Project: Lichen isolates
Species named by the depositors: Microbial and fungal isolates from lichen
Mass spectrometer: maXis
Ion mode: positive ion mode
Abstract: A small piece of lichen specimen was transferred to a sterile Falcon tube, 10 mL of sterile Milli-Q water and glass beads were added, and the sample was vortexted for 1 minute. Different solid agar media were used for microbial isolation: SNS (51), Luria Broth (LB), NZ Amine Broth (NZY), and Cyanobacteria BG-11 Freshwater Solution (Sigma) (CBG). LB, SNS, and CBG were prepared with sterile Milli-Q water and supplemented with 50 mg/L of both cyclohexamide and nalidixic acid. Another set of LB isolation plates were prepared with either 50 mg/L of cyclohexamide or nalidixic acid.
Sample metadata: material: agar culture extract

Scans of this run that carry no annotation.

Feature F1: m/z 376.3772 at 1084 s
Mass: 192.9684 246.0981 254.8666 273.3344 301.0876 330.7829 342.0385 374.1654
abundance: 0.94 0.94 0.69 0.77 0.67 1.00 0.58 0.77

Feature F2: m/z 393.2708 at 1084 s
Mass: 178.8976 196.1189 223.0435 226.9529 230.8352 250.7278 282.9729 336.1251 363.1857 377.2847 391.1915 391.2309
abundance: 0.68 0.83 1.00 0.96 0.85 0.80 0.78 0.78 0.93 0.76 0.83 0.78

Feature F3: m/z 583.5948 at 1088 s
Mass: 62.8945 115.0862 116.0926 133.0990 141.0648 143.0573 147.1156 171.1284 193.1009 221.1303 222.1317 238.2286 297.1256 309.2781 324.2743 339.2735 341.2902 366.3096 386.9514 397.0661 541.4088 565.4888
abundance: 0.49 1.00 0.43 0.69 0.59 0.48 0.55 0.41 0.40 0.82 0.50 0.45 0.41 0.50 0.42 0.53 0.48 0.45 0.39 0.44 0.55 0.50

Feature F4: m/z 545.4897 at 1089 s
Mass: 123.1044 135.0948 173.0708 180.9154 184.8853 302.9167 366.3210 400.7269 432.8508 436.1114 466.6903 470.2095 506.9880 542.4131 543.3691
abundance: 0.45 0.41 0.40 0.32 0.36 0.35 0.42 0.34 0.38 0.58 0.34 0.41 0.44 0.23 1.00

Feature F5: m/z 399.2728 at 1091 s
Mass: 110.8943 136.0727 136.1168 148.0004 156.1502 179.1770 243.0633 244.0789 264.1311 279.2322 300.1418 306.7668 313.2316 316.0274 333.2412 339.2626 340.3632 356.0299 361.1818 383.2764 397.2724 397.6811
abundance: 0.68 0.92 0.81 0.75 0.85 0.70 0.68 0.72 0.72 0.92 0.98 0.66 0.92 0.96 0.75 0.92 0.70 0.68 0.75 1.00 0.68 0.89

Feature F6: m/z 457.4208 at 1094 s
Mass: 129.9878 146.1226 202.1847 239.0554 242.1733 264.7810 303.6893 315.1518 329.1698 343.8929 364.2590 393.7138 413.9488 417.2350 425.1915 438.3748 440.2727 440.3914 452.3813 454.3008 455.2494 455.3106
abundance: 0.22 0.16 0.16 0.20 0.15 0.26 0.20 0.16 0.20 0.18 0.21 0.17 0.19 0.16 0.19 0.18 0.20 0.16 0.18 0.17 0.27 1.00

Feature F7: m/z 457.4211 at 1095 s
Mass: 122.9122 263.1614 319.1446 324.1844 326.1978 328.3219 331.0864 345.4078 354.2256 371.1570 387.1778 387.7619 406.0787 415.1037 420.2406 445.7330 451.0026 455.2325 455.3120
abundance: 0.39 0.38 0.33 0.38 0.48 0.40 0.39 0.32 0.36 0.38 0.39 0.38 0.47 0.45 0.47 0.40 0.40 0.36 1.00

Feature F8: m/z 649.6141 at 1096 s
Mass: 123.1219 137.0654 181.8856 270.9700 281.7517 283.2536 314.2712 321.1850 341.3622 372.1525 373.2760 374.2525 374.2899 391.2935 430.2129 468.2476 535.4260 568.1384 608.3547 631.4291 647.4321 647.5223
abundance: 0.17 0.61 0.15 0.14 0.13 0.15 0.13 0.16 0.14 0.15 0.12 0.13 0.15 0.41 0.12 0.18 0.16 0.16 0.13 0.12 1.00 0.16

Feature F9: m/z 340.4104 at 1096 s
Mass: 111.1186 118.0585 133.0805 147.1613 188.9337 211.1622 223.7570 225.1732 274.0945 281.3009 281.9756 291.0705 302.9269 316.0236 325.1383 338.2037 338.3172
abundance: 0.56 0.46 0.42 0.54 0.60 0.48 0.48 0.51 0.56 0.41 0.44 0.50 0.41 0.60 0.40 0.53 1.00

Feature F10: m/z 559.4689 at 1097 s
Mass: 150.9737 215.8996 232.1125 312.2389 318.0967 329.2566 412.4966 417.2514 428.0526 462.1909 486.4174 513.2310 513.3795 515.4019 517.5865 525.3441 541.3936 555.3418 557.3896 557.4970 559.4728
abundance: 0.71 1.00 0.74 0.65 0.87 0.72 0.66 0.57 0.63 0.69 0.66 0.56 0.46 0.57 0.53 0.53 0.72 0.76 0.72 0.47 0.47

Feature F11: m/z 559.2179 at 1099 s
Mass: 123.0469 132.9865 192.9985 239.0586 311.1181 339.1011 372.0912 416.2196 448.2260 498.3406 502.0572 510.7229 515.7319 518.9911 522.9750 547.6818 555.3654 555.8767 556.7874 556.9846 557.3464 557.4005
abundance: 0.64 0.66 0.53 0.54 0.54 0.72 0.65 0.64 0.54 0.58 0.57 0.55 0.61 0.62 0.54 0.58 1.00 0.89 0.54 0.66 0.92 0.61

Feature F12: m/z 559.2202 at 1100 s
Mass: 166.1740 186.0670 217.1031 283.8067 300.2796 313.2773 315.9424 336.1355 358.8668 373.1477 375.1071 420.4040 456.3226 461.8788 483.5074 493.5851 495.7672 506.1010 508.7101 512.8030 556.8203 557.4360
abundance: 0.57 0.64 0.60 0.64 0.55 0.57 0.55 0.56 0.65 0.61 0.65 0.70 0.65 0.56 0.65 0.60 0.59 0.56 0.69 0.66 0.65 1.00

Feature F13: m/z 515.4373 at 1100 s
Mass: 173.0839 183.0228 186.1212 195.0860 197.0841 270.9800 299.0634 324.9124 343.2144 357.1497 372.1527 457.3562 457.4073 470.3630 483.2668 488.4167 495.4128 497.3860 511.8390 513.2582 513.4070 515.4413
abundance: 0.60 0.63 0.56 0.69 0.60 0.64 0.93 0.64 0.79 0.63 0.60 0.58 0.71 0.85 0.69 0.57 0.74 0.57 0.72 0.72 0.63 1.00

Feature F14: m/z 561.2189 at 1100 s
Mass: 478.1877 550.8909 559.1307 559.3796 559.4909
abundance: 0.05 0.04 1.00 0.34 0.05

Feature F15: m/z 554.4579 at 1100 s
Mass: 63.9994 116.8529 190.1174 207.0423 210.0158 219.2108 227.0497 285.0116 299.2571 300.2585 313.2773 325.1097 355.0668 358.0642 371.1064 376.7740 468.3770 518.3295 528.3500 551.4340 551.9003 552.8965
abundance: 0.31 0.33 0.33 0.33 0.33 0.39 0.33 0.36 0.91 0.38 0.41 0.32 0.45 0.32 1.00 0.32 0.33 0.38 0.32 0.42 0.38 0.34

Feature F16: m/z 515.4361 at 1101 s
Mass: 174.2010 224.1055 243.9432 281.0567 281.1776 301.9026 303.1210 307.2548 378.2047 410.4096 431.3076 435.3800 452.2800 456.3480 457.3264 458.6978 474.9856 477.2568 483.8181 501.1435 512.5197 513.1906
abundance: 0.70 0.90 0.66 0.73 0.60 0.61 0.66 0.63 0.64 0.70 0.73 0.85 1.00 0.72 0.76 0.58 0.58 0.67 0.76 0.73 0.60 0.69

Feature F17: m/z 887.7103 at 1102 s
Mass: 145.0492 155.0899 225.2221 239.1385 261.0252 261.1989 299.2594 372.1678 379.3005 407.2907 408.2190 427.0566 456.3010 532.3783 595.1848 645.3458 646.3447 718.3771 724.8781 831.3651 834.6966 883.8115
abundance: 0.13 0.13 0.15 0.19 0.13 0.18 0.25 0.13 0.15 0.12 0.15 0.14 0.19 0.15 0.16 1.00 0.84 0.13 0.15 0.14 0.12 0.12

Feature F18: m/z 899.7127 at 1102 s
Mass: 109.0306 145.0468 146.9899 200.0369 213.1013 265.1668 270.9765 365.1103 381.0972 395.2752 401.9145 457.3304 529.3932 645.3500 646.3569 657.3427 658.3406 661.2379 763.5853 838.1961 897.7282 897.8259
abundance: 0.41 0.30 0.30 0.34 0.32 0.39 0.29 0.36 0.32 0.29 0.34 0.35 0.36 1.00 0.46 0.79 0.45 0.40 0.29 0.31 0.42 0.45

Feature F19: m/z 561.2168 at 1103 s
Mass: 157.1014 173.0861 187.0944 208.1997 217.1059 221.0028 222.9836 285.3038 372.2292 388.8521 398.9675 438.3039 442.3297 487.3306 520.0205 537.8752 540.3751 545.4760 548.4036 558.4883 559.1313 559.3793
abundance: 0.08 0.06 0.06 0.07 0.06 0.06 0.06 0.07 0.06 0.06 0.08 0.07 0.06 0.07 0.07 0.10 0.10 0.06 0.10 0.07 0.19 1.00

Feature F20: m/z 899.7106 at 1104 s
Mass: 217.1030 254.2468 271.0289 348.1130 353.2561 355.2038 439.4587 623.3633 645.3423 646.2726 646.3453 646.3616 657.3359 658.3494 672.4852 673.4737 738.3190 751.5399 820.9484 889.7140 895.7512 899.7129
abundance: 0.29 0.20 0.22 0.23 0.22 0.20 0.20 0.23 1.00 0.26 0.34 0.28 0.30 0.31 0.21 0.22 0.24 0.23 0.27 0.23 0.31 0.25

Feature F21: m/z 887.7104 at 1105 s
Mass: 115.0784 299.2424 300.1002 300.3002 358.2261 398.3240 407.2990 408.2916 408.3198 443.3098 455.2936 470.2843 488.4694 587.7732 610.0544 644.9482 645.3437 646.3425 872.6357 876.1903 883.6818 883.9481
abundance: 0.08 0.08 0.09 0.08 0.09 0.08 0.09 0.08 0.11 0.08 0.08 0.09 0.08 0.08 0.10 0.12 1.00 0.47 0.08 0.08 0.08 0.08

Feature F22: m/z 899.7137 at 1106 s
Mass: 128.0686 213.0666 221.1758 250.1846 317.2206 409.3338 439.2964 441.3024 451.3197 514.3679 519.4083 601.3215 645.3520 646.3564 647.3430 657.3519 658.3547 659.3647 808.9218 882.6232 897.5648 897.7807
abundance: 0.27 0.26 0.27 0.61 0.28 0.29 0.30 0.37 0.31 0.26 0.26 0.26 1.00 0.54 0.33 0.65 0.33 0.54 0.28 0.29 0.35 0.29

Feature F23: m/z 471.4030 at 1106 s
Mass: 129.9470 164.0336 194.9553 209.9638 258.1364 335.2457 344.1700 347.0558 358.2374 369.3361 371.1781 414.2689 427.3036 456.3777 460.0883 464.5644 469.2997 469.3327 469.3896 469.8597
abundance: 0.31 0.31 0.27 0.27 0.34 0.31 0.34 0.32 0.28 0.46 0.34 0.29 0.31 0.44 0.30 0.35 1.00 0.62 0.30 0.30

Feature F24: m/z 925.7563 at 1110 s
Mass: 261.1400 262.1230 277.1840 291.2238 299.2549 300.2604 402.3220 417.9552 470.3216 522.0652 523.4769 524.4594 525.4904 542.4608 542.5151 646.3846 788.7628 790.0140 920.8088 922.0142 923.0186 923.7435
abundance: 0.17 0.09 0.12 0.09 0.70 0.31 0.09 0.09 0.09 0.09 0.22 0.13 0.14 0.14 0.09 0.10 0.10 0.15 0.10 1.00 0.32 0.09

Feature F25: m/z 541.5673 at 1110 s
Mass: 109.1013 110.1035 150.1337 157.1215 166.8314 173.0802 199.1121 222.0783 243.2314 244.9159 271.2324 299.2573 300.2630 301.2658 373.2247 384.8207 441.2908 489.9662 523.4703 523.6580 524.4738 539.3289
abundance: 0.07 0.06 0.05 0.06 0.06 0.05 0.05 0.05 0.13 0.05 0.05 1.00 0.32 0.05 0.05 0.06 0.07 0.05 0.40 0.05 0.22 0.05

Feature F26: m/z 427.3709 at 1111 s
Mass: 110.8753 132.9107 177.1633 191.1174 217.0913 226.9566 261.2729 265.1960 267.2613 294.9408 297.9630 307.3629 324.3099 338.9911 380.8604 386.3446 398.7093 404.4282 405.0878 425.2121 425.3044 425.3501
abundance: 0.50 0.44 0.46 0.63 0.50 0.52 0.48 0.63 0.44 0.43 0.48 0.50 0.52 0.51 0.54 0.54 0.50 0.45 0.48 1.00 0.64 0.44

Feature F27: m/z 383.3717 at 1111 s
Mass: 133.0943 145.0085 147.1107 159.1159 187.1571 195.0279 197.1120 200.1440 221.2159 227.1336 241.0195 254.2374 269.2267 336.2813 338.3391 340.3518 342.2416 343.2032 367.3364 381.2411 381.2994 381.3344
abundance: 0.29 0.31 0.32 0.37 0.36 0.33 0.40 0.41 0.35 0.41 0.34 0.31 0.31 0.30 0.32 0.40 0.41 0.30 1.00 0.46 0.31 0.30

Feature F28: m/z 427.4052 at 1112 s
Mass: 102.9119 103.0190 151.0449 157.0743 177.1344 186.9424 223.0851 259.1514 336.2272 349.3439 353.0175 359.7311 360.0785 361.1707 365.2328 371.2592 371.3320 398.0704 407.4241 414.2695 425.3715 425.4427
abundance: 0.45 0.53 0.46 0.48 0.61 0.65 0.48 0.45 0.64 1.00 0.44 0.55 0.49 0.66 0.60 0.60 0.43 0.45 0.48 0.53 0.44 0.44

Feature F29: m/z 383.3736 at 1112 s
Mass: 109.0994 119.0859 121.0945 125.0909 130.9770 135.1203 143.0812 145.0951 149.1358 159.1172 163.1124 163.1429 165.9716 173.1339 185.1291 203.1484 212.1557 213.1559 295.1190 309.3659 342.2287 367.3373
abundance: 0.45 0.46 0.41 0.41 0.37 0.41 0.40 0.41 0.43 0.40 0.43 0.44 0.41 0.38 0.44 0.43 0.39 0.37 0.46 0.54 0.46 1.00

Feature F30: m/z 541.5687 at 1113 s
Mass: 125.1310 192.1291 261.2252 271.2261 274.8434 275.0942 275.1866 287.3046 298.8814 298.9537 299.1415 299.2576 300.2636 301.2711 304.9224 335.2572 441.3009 505.3095 523.3854 523.4748 524.3386 524.4764
abundance: 0.07 0.06 0.06 0.06 0.08 0.08 0.06 0.06 0.07 0.07 0.07 1.00 0.41 0.07 0.06 0.07 0.16 0.07 0.10 0.62 0.07 0.17
